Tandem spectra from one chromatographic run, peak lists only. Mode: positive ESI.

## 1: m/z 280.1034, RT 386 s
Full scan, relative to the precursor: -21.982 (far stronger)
57.0704; 13
58.0760; 7
69.0367; 3
70.0634; 3
71.0752; 3
76.0159; 3
78.9851; 3
80.0516; 3
82.0405; 3
84.0447; 3
86.0992; 17
87.0367; 3
97.0316; 7
104.1084; 57
149.0262; 46
150.0298; 86
180.0750; 7
202.0542; 10
216.1311; 7
221.0263; 100
262.1880; 13
280.1018; 27

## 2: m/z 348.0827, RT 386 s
40.9625; 11
60.0481; 4
61.0235; 4
68.0280; 4
92.0512; 4
97.0344; 7
98.9878; 18
102.1091; 4
119.0076; 4
122.0626; 4
129.1081; 7
130.1113; 4
131.0798; 4
136.0643; 100
147.1143; 7
149.0262; 7
150.0298; 7
165.0004; 14
213.0185; 7
218.0029; 7
221.0263; 14
280.1089; 7

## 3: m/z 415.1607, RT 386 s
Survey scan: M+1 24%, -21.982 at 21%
123.0536; 10
130.0889; 1
132.0502; 1
136.0643; 4
143.0400; 3
147.8704; 1
152.8471; 1
156.9821; 1
195.0443; 3
212.0719; 6
225.0940; 6
226.0819; 6
243.1035; 7
247.7180; 3
278.0898; 3
295.1207; 25
323.1036; 3
340.1236; 7
358.1414; 7
397.1557; 7
398.1310; 3
415.1624; 100

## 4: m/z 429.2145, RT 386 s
70.0658; 100
98.9766; 20
116.0746; 40
119.8923; 20
121.1266; 20
123.0583; 20
132.1035; 20
136.0627; 20
138.1807; 20
140.0172; 20
155.8782; 20
171.1199; 20
178.0159; 20
181.0949; 20
199.1223; 40
231.1113; 40
295.1014; 40
296.1307; 40
307.8777; 40
314.1431; 80
341.0340; 40
415.1481; 80

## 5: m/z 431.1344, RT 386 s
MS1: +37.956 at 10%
41.9688; 100
65.9051; 86
70.0658; 86
129.1129; 100
159.0597; 100
275.9775; 100
283.1608; 86
284.0862; 86
284.1999; 86
284.8779; 86
314.1431; 86
314.2452; 86
315.0829; 86
317.9507; 100
346.8173; 100
365.0898; 100
379.0337; 100
385.2645; 100
409.7197; 100
413.1204; 100
414.1208; 100
429.2512; 100

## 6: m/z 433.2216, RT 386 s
60.0601; 6
70.0681; 12
71.0835; 6
74.0633; 6
87.0236; 6
88.0400; 6
112.0865; 12
113.0721; 6
115.0895; 12
116.0807; 12
120.0247; 6
126.0572; 6
130.0520; 6
133.0777; 6
158.0969; 24
175.1232; 50
255.1115; 12
273.1249; 18
389.2026; 12
398.1758; 12
431.1313; 12
433.2173; 100

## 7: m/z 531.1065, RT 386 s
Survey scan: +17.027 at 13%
70.0646; 20
72.0823; 20
85.0021; 20
91.0642; 40
129.1049; 40
136.0725; 20
140.0238; 60
168.0180; 40
175.1344; 20
176.2278; 20
177.0328; 20
197.0474; 60
205.9604; 20
215.0519; 40
243.0509; 100
287.0406; 40
330.1773; 40
384.0876; 40
385.0466; 40
401.0302; 60
433.2348; 60
513.2101; 40

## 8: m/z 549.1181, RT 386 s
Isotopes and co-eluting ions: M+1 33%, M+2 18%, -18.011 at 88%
100.0659; 6
140.0205; 12
142.0332; 6
144.0637; 6
158.0351; 6
168.0162; 12
169.0433; 6
184.0172; 6
189.8642; 6
197.0514; 6
215.0663; 12
241.0350; 6
243.0553; 100
245.0686; 6
263.8610; 6
271.3348; 6
273.1203; 6
287.0406; 12
295.1086; 12
309.0476; 12
384.0848; 18
531.2427; 12

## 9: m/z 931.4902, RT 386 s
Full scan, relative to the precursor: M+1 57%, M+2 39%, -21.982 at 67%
72.0274; 4
85.8881; 4
102.0296; 4
109.9129; 4
131.8468; 4
155.9976; 4
162.0495; 4
212.8954; 4
228.1426; 4
243.0531; 8
274.0454; 4
287.0453; 8
334.7179; 4
346.3071; 4
365.0737; 4
393.8438; 4
413.8920; 4
453.4143; 4
457.4692; 4
465.8972; 4
466.2097; 4
931.4896; 100

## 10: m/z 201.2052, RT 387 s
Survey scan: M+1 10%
43.0205; 8
45.0317; 8
46.0732; 8
49.0611; 16
59.0148; 16
70.0670; 16
72.0536; 8
73.0604; 16
74.0681; 57
91.0937; 8
92.0971; 100
93.0815; 92
93.9050; 8
94.1121; 67
96.0099; 8
98.9878; 24
99.9774; 8
111.0844; 8
112.9287; 8
118.0865; 8
166.1668; 68
184.1793; 73

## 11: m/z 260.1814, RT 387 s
46.0684; 14
55.0565; 6
70.0670; 100
71.0610; 14
76.0233; 6
84.0486; 9
86.1005; 17
88.0901; 28
96.0443; 9
98.9808; 33
104.1069; 27
105.1117; 9
114.0711; 9
115.0895; 28
116.0777; 11
127.0089; 11
156.0731; 11
172.1123; 14
173.1019; 14
198.0944; 11
203.1544; 14
215.1199; 11

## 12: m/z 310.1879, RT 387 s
58.9986; 4
60.9938; 10
70.0658; 23
76.0245; 53
77.0252; 7
78.0189; 100
84.0473; 56
85.0500; 4
98.0643; 4
116.0247; 5
118.0193; 19
126.0540; 8
130.0536; 29
132.0599; 4
142.0349; 5
144.0334; 19
146.0118; 22
162.0263; 5
164.0216; 28
180.0694; 11
181.0514; 7
213.1272; 19

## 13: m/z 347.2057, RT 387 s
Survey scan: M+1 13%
44.0516; 21
60.0438; 21
70.0670; 14
74.0657; 14
76.0233; 14
78.0201; 28
78.9851; 14
84.0846; 44
98.9850; 14
100.0434; 14
101.1132; 14
102.0566; 14
112.0404; 14
118.0162; 21
129.1065; 100
130.0905; 41
147.1143; 61
183.0823; 21
218.1544; 21
234.1572; 21
329.1974; 21
347.2100; 35

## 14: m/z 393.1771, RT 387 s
56.0147; 7
84.0473; 21
87.0564; 14
101.0708; 7
102.0580; 7
108.0380; 7
109.0086; 7
110.0234; 28
113.0407; 14
116.0171; 7
126.0572; 100
129.1065; 28
131.0492; 28
132.0922; 7
138.0618; 14
156.0327; 35
172.0809; 14
173.0631; 28
186.0838; 14
190.0889; 28
204.0970; 28
376.2861; 14

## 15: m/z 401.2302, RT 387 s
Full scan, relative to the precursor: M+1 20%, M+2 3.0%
60.0460; 2
70.0646; 11
102.0551; 2
112.0894; 16
115.0880; 12
116.0731; 33
130.0488; 11
140.0854; 8
157.1124; 2
158.0951; 5
209.1106; 2
226.1305; 3
227.1206; 3
251.1205; 6
255.1564; 16
258.1667; 14
286.1650; 28
304.1727; 26
342.1743; 5
353.1984; 3
383.2232; 5
401.2300; 100

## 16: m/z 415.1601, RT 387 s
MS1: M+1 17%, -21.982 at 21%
70.0658; 5
112.0404; 5
115.0910; 8
116.0761; 8
123.0583; 25
143.0383; 11
195.0462; 8
212.0719; 13
220.0808; 5
225.0940; 11
226.0777; 16
238.0897; 5
243.1035; 28
255.1474; 5
286.1650; 13
295.1086; 100
304.1801; 8
365.1973; 8
383.2149; 8
397.1557; 13
398.1310; 16
401.2300; 54

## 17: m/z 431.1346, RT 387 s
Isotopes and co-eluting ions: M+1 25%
58.0021; 4
70.0646; 8
85.0410; 4
86.0953; 4
92.9094; 4
120.9132; 4
143.0349; 4
147.1194; 4
171.0850; 4
172.9854; 4
195.0089; 4
224.9886; 4
226.0819; 4
238.0832; 4
245.1786; 4
254.1450; 4
268.2853; 4
295.1135; 20
397.1389; 8
398.2319; 8
415.1596; 51
431.1342; 100

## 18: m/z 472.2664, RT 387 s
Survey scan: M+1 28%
110.0721; 25
116.0746; 25
116.8572; 12
124.0472; 12
129.1065; 25
136.0693; 12
143.8647; 12
158.0898; 12
159.1128; 12
163.1857; 12
172.0680; 12
176.8851; 12
185.0787; 12
198.1221; 12
201.0925; 12
211.1295; 12
244.1761; 12
251.2407; 12
254.8624; 12
357.1952; 25
431.1167; 37
472.2678; 100

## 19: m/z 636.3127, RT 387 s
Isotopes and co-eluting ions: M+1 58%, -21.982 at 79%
42.9026; 4
66.9037; 4
120.0555; 4
128.8751; 4
133.0647; 4
169.0671; 4
201.8046; 4
204.9592; 4
226.1220; 4
244.2354; 4
246.1412; 4
280.7255; 4
298.1997; 4
308.1021; 4
310.7522; 4
320.2352; 4
321.9250; 4
322.1620; 4
330.0905; 8
368.0362; 8
472.2709; 8
636.3111; 100

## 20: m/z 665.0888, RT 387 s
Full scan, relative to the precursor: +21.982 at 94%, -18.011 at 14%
43.0159; 50
86.1005; 50
97.0316; 50
132.0809; 50
136.0676; 50
144.9321; 50
146.1137; 50
163.0188; 50
197.9085; 50
198.0509; 50
232.0951; 50
239.0231; 100
240.9041; 50
295.3670; 50
303.3791; 50
308.1490; 50
327.2267; 50
349.3108; 50
370.9185; 50
374.0241; 50
525.0802; 100
636.3289; 100

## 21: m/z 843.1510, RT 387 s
185.1035; 20
204.9592; 20
223.2592; 20
274.0012; 20
274.2036; 20
282.1495; 20
286.3172; 20
298.1560; 20
317.3671; 20
339.7505; 20
339.8800; 20
355.0285; 20
374.0594; 20
395.2368; 20
396.0446; 20
398.2712; 20
407.2116; 20
461.8382; 20
781.4512; 40
781.7812; 100
782.1192; 100
843.1520; 60

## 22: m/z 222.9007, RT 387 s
51.9229; 25
56.0473; 25
60.0819; 50
71.0799; 25
82.9979; 50
84.0446; 50
86.0991; 75
88.0241; 50
95.0291; 25
98.9779; 50
99.9829; 50
111.0103; 25
112.0537; 50
120.0878; 25
121.0445; 25
125.0006; 100
133.1408; 25
134.0261; 25
147.0631; 50
149.0296; 100
153.8634; 75
160.1195; 50

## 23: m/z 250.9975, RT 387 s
41.0407; 5
59.0504; 7
69.0355; 5
84.0446; 10
85.0306; 5
98.0628; 7
98.9877; 5
126.0587; 5
130.0535; 12
164.0251; 5
170.0863; 5
196.9724; 30
223.9820; 100

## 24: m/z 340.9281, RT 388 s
46.0646; 20
52.9753; 20
70.0681; 100
84.0820; 20
98.0601; 20
113.0765; 20
130.0567; 20
136.0839; 20
147.0801; 40
148.0823; 20
155.0843; 40
157.0612; 20
164.0737; 20
189.9861; 20
196.9566; 20
199.1182; 20
204.0346; 20
209.1024; 40
244.1387; 80
254.1291; 40
283.1039; 40
324.1602; 40

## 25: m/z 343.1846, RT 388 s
43.9817; 20
50.9713; 20
70.0693; 100
84.0833; 40
94.8785; 20
112.0745; 20
113.0481; 20
115.0895; 20
116.0731; 40
129.1033; 20
137.1105; 20
155.0423; 20
158.0950; 20
164.8144; 20
166.8668; 20
169.0652; 20
176.0207; 20
189.1521; 20
195.0756; 20
215.1445; 40
246.1917; 40
343.1887; 60

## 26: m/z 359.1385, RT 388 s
68.0512; 20
69.8882; 20
70.0622; 20
86.0600; 100
122.0749; 40
124.9927; 20
130.0583; 20
136.0659; 20
141.0934; 20
142.0616; 20
143.0836; 100
149.0656; 20
171.0886; 60
175.1250; 40
181.9923; 20
184.0838; 60
184.9218; 20
185.0900; 20
189.0883; 60
302.1464; 40
342.1039; 40
359.1339; 100

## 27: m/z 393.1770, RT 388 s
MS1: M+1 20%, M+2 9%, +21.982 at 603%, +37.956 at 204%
55.0345; 6
70.0681; 6
72.0727; 6
74.8989; 6
84.0446; 23
86.0666; 6
87.0577; 6
110.0219; 17
125.0744; 6
126.0571; 100
129.1097; 6
130.0535; 11
131.0491; 11
138.0567; 17
144.0687; 17
156.0343; 23
168.0744; 11
173.0611; 55
186.0837; 11
190.0926; 17
204.0928; 23
352.0581; 11

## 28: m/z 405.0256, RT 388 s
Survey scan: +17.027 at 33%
70.0646; 40
97.0302; 100
99.0814; 20
101.0566; 20
115.8824; 20
126.0555; 40
133.8228; 20
135.0988; 20
136.0593; 20
137.1335; 20
146.1357; 20
173.0408; 20
179.0542; 60
185.0365; 20
188.0828; 20
204.1129; 20
208.0388; 20
217.1964; 20
219.1456; 20
227.1057; 40
233.0723; 40
308.1044; 40

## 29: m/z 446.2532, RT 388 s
64.0394; 50
65.0408; 50
70.0740; 50
91.0574; 50
95.0524; 50
110.0764; 100
115.0864; 50
133.0825; 50
139.0609; 50
150.0831; 50
179.0467; 50
186.0779; 50
187.2107; 50
201.1402; 50
203.0742; 50
204.1511; 50
213.1353; 50
215.1033; 50
221.0930; 50
222.2061; 50
243.1121; 100
244.1387; 50

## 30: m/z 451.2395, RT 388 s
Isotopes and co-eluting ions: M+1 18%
66.8991; 50
130.0535; 50
136.0790; 50
143.1206; 50
156.0853; 50
157.1387; 100
159.0755; 50
166.2138; 50
169.1200; 50
171.1529; 50
174.0758; 50
186.0703; 50
187.0742; 50
188.1850; 100
198.8724; 50
200.1866; 50
215.0930; 100
239.1034; 50
241.1199; 50
246.0396; 50
282.1942; 100
442.1669; 100

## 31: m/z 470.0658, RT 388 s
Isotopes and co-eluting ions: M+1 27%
59.0007; 7
129.1176; 7
136.0659; 100
148.9095; 7
156.0817; 7
191.0607; 7
199.0369; 7
213.1332; 7
213.8232; 7
232.2685; 7
238.1351; 7
245.1014; 7
252.2529; 7
258.1575; 7
267.1516; 7
294.1990; 7
298.0612; 7
324.1273; 7
325.2491; 7
332.0772; 7
341.1713; 7
348.0824; 36

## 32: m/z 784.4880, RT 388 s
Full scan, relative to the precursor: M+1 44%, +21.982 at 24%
55.9968; 7
78.0561; 4
84.0833; 4
113.0138; 4
122.9678; 4
129.1033; 4
258.1620; 4
267.2549; 4
315.1900; 4
323.2904; 4
325.3683; 4
352.3087; 4
359.2805; 4
425.2016; 4
434.1096; 4
443.2787; 4
453.2943; 4
470.3149; 4
521.8901; 4
524.0113; 4
638.9474; 7
784.4866; 100

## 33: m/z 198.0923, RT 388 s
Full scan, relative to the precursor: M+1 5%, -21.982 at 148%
54.9907; 16
71.9534; 16
98.9807; 100
112.9241; 16
115.8445; 16
123.8406; 16
133.8960; 14
136.1479; 14
137.1039; 14
137.9824; 14
138.1079; 16
140.0337; 14
142.8315; 14
143.8950; 14
144.1699; 14
144.8356; 14
145.9540; 14
146.1629; 14
153.0660; 32
163.0438; 16
185.7771; 16
189.8311; 16

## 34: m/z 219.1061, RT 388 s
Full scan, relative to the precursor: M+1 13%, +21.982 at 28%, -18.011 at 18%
41.0416; 9
44.0497; 100
56.0515; 9
59.9479; 5
67.0578; 5
70.0681; 9
72.8839; 5
78.8877; 5
82.0671; 9
83.0529; 5
84.0485; 88
85.0280; 14
98.9737; 14
102.0593; 28
107.8612; 5
110.0587; 5
128.0786; 5
129.1065; 5
130.0583; 24
141.0083; 5
146.0525; 5
148.0635; 19

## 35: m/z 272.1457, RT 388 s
60.0579; 12
68.0512; 12
70.0669; 100
75.0279; 12
81.0455; 12
82.0544; 12
84.0446; 12
98.0642; 12
98.9709; 12
112.0894; 23
116.0776; 18
123.0567; 6
125.0792; 6
130.0519; 6
135.1151; 6
138.9813; 6
153.0712; 34
168.0051; 12
175.1250; 29
195.0873; 29
213.1004; 12
255.1630; 12

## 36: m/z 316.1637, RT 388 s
44.0488; 9
60.0361; 9
70.0657; 100
83.0863; 9
84.0292; 9
93.0598; 9
102.0551; 9
114.8453; 9
116.0731; 17
117.8574; 9
123.0317; 9
136.0626; 9
152.9999; 9
156.0677; 9
173.1000; 9
175.1120; 9
199.1123; 34
201.0943; 34
219.0831; 9
229.2476; 9
239.2012; 9
245.1256; 9

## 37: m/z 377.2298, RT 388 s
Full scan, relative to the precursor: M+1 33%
43.0122; 10
70.0646; 20
100.0532; 10
116.0776; 20
121.0291; 10
129.0857; 10
129.8389; 10
130.0936; 20
133.1035; 10
136.0856; 10
146.1340; 10
157.1000; 10
158.0950; 20
159.0844; 10
175.1250; 55
185.0996; 10
203.1102; 40
259.1520; 20
333.2050; 20
342.2000; 20
359.2085; 20
377.2270; 100

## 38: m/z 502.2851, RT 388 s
70.0681; 8
113.0078; 8
117.8895; 8
135.1233; 8
140.0154; 8
154.0203; 8
155.0301; 8
158.0915; 8
171.1695; 8
206.0349; 8
212.0697; 8
215.1198; 16
226.1282; 8
243.1033; 16
250.8732; 8
251.1203; 8
251.7510; 8
269.1422; 16
368.0359; 25
442.2703; 16
484.2784; 16
502.2878; 100

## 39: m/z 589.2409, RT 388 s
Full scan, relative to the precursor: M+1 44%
92.1199; 20
102.9943; 20
127.0579; 20
137.0858; 20
148.8872; 20
180.0938; 100
186.1029; 20
236.7665; 20
241.9696; 20
252.8649; 20
280.1040; 60
289.8210; 20
314.2077; 20
314.3522; 20
339.2841; 20
344.1683; 20
346.3566; 20
353.0609; 20
483.3696; 40
502.2752; 40
509.1015; 80
527.1236; 60

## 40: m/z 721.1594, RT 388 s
71.0230; 50
110.9141; 25
136.0643; 25
171.8468; 25
198.0132; 25
207.8443; 25
209.8183; 25
213.1168; 25
224.0009; 25
232.1014; 25
314.8208; 25
345.0266; 25
362.1926; 25
367.9847; 25
374.0239; 25
380.3013; 25
392.0189; 25
392.2276; 25
428.0550; 50
524.0853; 100
542.0967; 75
721.1541; 75

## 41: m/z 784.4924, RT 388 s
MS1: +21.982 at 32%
72.0858; 2
107.9313; 2
185.1742; 2
203.0842; 2
228.8095; 2
248.0896; 2
326.2968; 2
341.2492; 2
342.2026; 2
349.1635; 2
357.2694; 2
365.4092; 2
365.7344; 2
374.0375; 2
378.7435; 2
398.1896; 2
417.6945; 2
428.0434; 2
438.6896; 2
594.9537; 4
721.4108; 4
784.4944; 100

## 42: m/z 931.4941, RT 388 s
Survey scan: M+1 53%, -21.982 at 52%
265.7636; 4
346.0350; 4
354.8615; 4
364.9205; 4
382.1068; 4
390.6621; 4
391.0789; 4
467.0108; 4
474.3068; 4
480.9164; 4
485.9840; 4
504.4319; 4
524.9382; 4
532.8405; 4
543.6193; 4
601.1400; 4
609.2473; 4
625.1681; 4
759.1056; 8
769.4091; 8
784.4866; 48
931.4805; 100

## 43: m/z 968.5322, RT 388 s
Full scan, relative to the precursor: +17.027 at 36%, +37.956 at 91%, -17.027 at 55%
95.9534; 30
175.2161; 15
218.1564; 15
219.1664; 15
236.9849; 15
253.7484; 15
284.1903; 15
329.1743; 15
335.1575; 15
337.7973; 15
343.9441; 15
432.6731; 15
436.5258; 15
442.3767; 15
447.9483; 15
456.2314; 15
458.3772; 15
461.3246; 15
471.5013; 15
471.7363; 15
834.1936; 30
931.4847; 100

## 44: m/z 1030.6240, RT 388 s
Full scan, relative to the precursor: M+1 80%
217.8493; 7
219.8806; 7
221.8836; 7
240.9192; 7
241.1963; 7
266.0317; 7
293.7484; 7
294.3026; 7
315.7566; 7
316.8263; 7
330.0852; 7
335.1678; 7
336.4117; 7
348.7119; 7
352.1636; 7
436.9517; 14
442.7433; 7
789.5805; 14
952.5859; 14
968.5275; 21
968.8293; 14
1030.6187; 100

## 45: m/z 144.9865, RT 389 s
62.9308; 100
103.9606; 10
131.9693; 14

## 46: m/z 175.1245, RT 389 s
42.0343; 3
60.0568; 11
62.9308; 6
70.0657; 100
71.0502; 5
116.0715; 3
130.0984; 5

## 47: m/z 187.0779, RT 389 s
40.9606; 25
46.0665; 50
55.0585; 50
56.0505; 50
60.0568; 25
70.0692; 100
80.0566; 25
81.0252; 25
83.0542; 25
84.0485; 100
85.9466; 25
88.0267; 25
89.0184; 25
97.9112; 25
98.0628; 25
106.9160; 25
124.0705; 25
127.9608; 50
129.9333; 25
130.0711; 25
141.1051; 25
142.0365; 25

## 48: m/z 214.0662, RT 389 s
43.0232; 13
44.0478; 13
46.9945; 25
49.9917; 13
56.9675; 25
69.0133; 13
70.0669; 100
71.0692; 25
72.0464; 13
82.0277; 13
82.9838; 13
105.9562; 13
108.0583; 25
109.0643; 13
111.0680; 13
112.0432; 13
124.0674; 13
150.0899; 13
151.0090; 13
172.9502; 13
178.0664; 13
201.7605; 25

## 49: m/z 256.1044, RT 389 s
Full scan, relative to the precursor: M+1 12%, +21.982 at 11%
45.0355; 3
47.9151; 3
60.0818; 12
64.9037; 3
70.0692; 3
85.0163; 3
86.0991; 26
94.0793; 3
95.0661; 3
96.8530; 3
97.0537; 3
98.9793; 6
102.0551; 3
104.1097; 100
123.0598; 6
124.0674; 9
125.0053; 28
153.8651; 9
166.0707; 12
181.8709; 6
184.0818; 6
209.8753; 9

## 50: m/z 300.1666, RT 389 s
46.0674; 13
58.0663; 26
70.0657; 95
86.0639; 39
89.0609; 13
97.1035; 13
98.0406; 13
104.1126; 26
114.0560; 13
124.0549; 13
126.0429; 13
129.0490; 13
142.0582; 13
149.0707; 13
150.0951; 13
168.1454; 26
172.9520; 13
177.1692; 13
185.0938; 13
199.0706; 13
203.1082; 100
205.1281; 13

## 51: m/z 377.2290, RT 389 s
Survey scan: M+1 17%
70.0669; 11
74.0620; 8
84.0472; 5
112.0893; 11
113.0780; 5
115.0864; 5
116.0745; 8
130.0920; 11
144.0838; 8
158.0985; 21
159.0772; 11
175.1231; 74
203.1042; 16
254.1358; 8
259.1519; 14
276.1804; 11
298.1630; 11
333.1998; 27
342.1895; 8
359.2004; 11
360.2026; 11
377.2242; 100

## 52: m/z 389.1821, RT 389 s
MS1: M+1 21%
70.0657; 100
84.0833; 24
110.0720; 6
111.0591; 6
121.0816; 12
129.0569; 18
130.0615; 6
131.0861; 6
132.0291; 6
134.0504; 6
158.1003; 12
159.0826; 12
171.1216; 24
175.1249; 24
185.0957; 12
199.1122; 18
203.1062; 12
238.1416; 12
274.1941; 18
292.1247; 18
333.1921; 12
377.2406; 24

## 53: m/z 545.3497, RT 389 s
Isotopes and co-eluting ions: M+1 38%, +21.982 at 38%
133.8813; 9
136.0609; 5
147.1193; 5
171.1234; 9
175.1231; 5
180.1013; 5
182.9110; 5
199.1142; 5
205.8775; 5
209.9873; 5
232.9822; 5
233.2397; 5
234.9405; 5
309.1956; 9
330.0902; 9
347.2332; 9
396.1981; 9
399.2334; 9
444.2941; 9
501.3180; 9
527.3461; 19
545.3506; 100

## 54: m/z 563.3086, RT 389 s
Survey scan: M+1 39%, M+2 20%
58.0396; 11
60.9016; 11
71.0159; 11
84.0833; 11
86.0978; 21
104.0524; 32
129.1080; 42
141.1151; 11
165.1357; 11
184.1104; 11
189.1404; 11
209.7877; 11
216.1041; 11
246.1983; 11
250.9154; 11
256.0617; 11
260.1393; 21
265.1247; 11
272.1454; 11
403.2506; 21
545.3343; 32
563.3005; 100

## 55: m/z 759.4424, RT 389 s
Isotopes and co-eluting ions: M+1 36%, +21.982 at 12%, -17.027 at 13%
84.0665; 3
85.0383; 3
112.0164; 3
147.0733; 3
184.0933; 3
187.8342; 3
203.1682; 3
258.9008; 3
260.1642; 3
261.0512; 3
278.2981; 3
281.0597; 3
282.0690; 3
354.0200; 3
355.1023; 3
356.0829; 6
371.2972; 3
430.1043; 6
521.7873; 6
563.3005; 6
757.0739; 6
759.4461; 100

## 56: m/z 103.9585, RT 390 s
40.0137; 15
41.0398; 36
42.0343; 15
43.0103; 18
44.0525; 54
45.0364; 54
48.9705; 15
49.9609; 18
52.9742; 15
54.0423; 15
57.0163; 15
57.8972; 15
58.0695; 89
58.9424; 15
59.0730; 18
60.0829; 100
61.9071; 15
62.9375; 15
63.0680; 15
63.9348; 15
64.9184; 15
65.9769; 15

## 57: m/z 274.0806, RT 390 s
56.0494; 28
57.0301; 4
70.0681; 4
73.0315; 4
83.0580; 4
84.0498; 18
86.0991; 13
98.9877; 18
102.0593; 35
104.1112; 100
117.9581; 4
125.0053; 18
126.9723; 4
128.9851; 4
137.0512; 4
140.1102; 4
154.8061; 4
159.1251; 4
166.0725; 26
184.0780; 9
196.0779; 9
256.1044; 9

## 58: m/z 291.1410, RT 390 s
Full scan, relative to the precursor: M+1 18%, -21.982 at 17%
58.0663; 50
70.0681; 100
83.0632; 25
95.0620; 50
99.0576; 50
102.0565; 50
104.1183; 25
106.0633; 25
112.0938; 100
115.1000; 25
116.0730; 50
125.0021; 25
153.0746; 75
158.0968; 50
160.9652; 50
162.0261; 50
168.0670; 50
175.1231; 100
188.0558; 50
214.0739; 50
256.0954; 50
273.1177; 50

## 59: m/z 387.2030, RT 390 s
70.0657; 100
104.1097; 14
133.1019; 7
136.0724; 7
137.0743; 7
141.1068; 36
155.0860; 7
156.0799; 7
158.1003; 7
169.1053; 75
173.0981; 14
184.0856; 14
201.0883; 52
219.1039; 14
270.1598; 14
272.1385; 14
284.0552; 14
298.1582; 14
328.0379; 14
332.9330; 14
343.2198; 14
346.0532; 21

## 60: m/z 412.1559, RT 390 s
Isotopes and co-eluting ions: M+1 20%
76.0269; 22
84.0446; 11
122.0842; 11
124.0721; 11
130.0583; 22
131.0555; 11
140.0536; 11
142.0381; 22
162.0243; 22
170.0405; 22
179.0579; 22
198.0824; 22
206.1075; 22
216.0979; 100
227.2369; 22
234.1076; 45
245.0749; 22
273.0689; 22
313.0478; 22
337.1208; 22
353.2140; 34
412.1608; 22

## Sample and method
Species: Homo sapiens
MS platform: ABI Sciex 6600 TripleTOF
This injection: genotype: wild type; material: breast cancer cells; strain: MCF-7; chromatography: Reversed phase; ACQUITY UPLC BEH Amide (100 x 2.1mm,1.7um)
Study: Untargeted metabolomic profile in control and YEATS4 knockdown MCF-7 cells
